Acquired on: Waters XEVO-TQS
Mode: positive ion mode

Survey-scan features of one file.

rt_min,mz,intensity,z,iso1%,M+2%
0.37,325.921,8.1e6,-,-,-
0.53,325.857,7.1e6,-,-,-
0.63,387.824,1.0e7,-,-,-
0.74,621.658,1.9e7,-,-,-
0.74,643.165,1.8e7,-,-,-
0.74,599.063,1.7e7,-,-,-
0.74,643.229,1.7e7,-,-,-
0.74,555.280,1.6e7,-,-,-
0.74,598.935,1.6e7,-,-,-
0.74,554.832,1.5e7,-,-,-
0.79,752.362,9.3e6,-,-,-
0.84,488.517,8.7e6,-,-,-
0.84,570.515,8.5e6,-,-,-
0.84,488.453,8.0e6,-,-,-
0.90,622.042,4.8e7,-,-,-
0.90,622.298,4.8e7,-,-,-
0.90,622.106,4.6e7,-,-,-
0.90,666.208,4.6e7,-,-,-
0.90,666.016,4.6e7,-,-,-
0.90,622.234,4.5e7,-,-,-
0.90,666.272,4.5e7,-,-,-
0.90,666.144,4.4e7,-,-,-
0.90,622.362,4.4e7,-,-,-
0.90,621.978,4.2e7,-,-,-
0.90,621.914,4.2e7,-,-,-
0.90,666.080,4.2e7,-,-,-
0.90,666.400,3.9e7,-,-,-
0.90,665.888,3.9e7,-,-,-
0.90,621.786,3.7e7,-,-,-
0.90,622.554,3.6e7,-,-,-
0.90,665.824,3.5e7,-,-,-
0.90,666.528,3.3e7,-,-,-
0.90,666.464,3.3e7,-,-,-
0.90,666.592,2.8e7,-,-,-
0.90,665.760,2.8e7,-,-,-
0.90,621.722,2.8e7,-,-,-
0.90,622.618,2.7e7,-,-,-
0.90,666.656,2.1e7,-,-,-
0.90,622.682,2.0e7,-,-,-
0.90,599.191,1.7e7,-,-,-
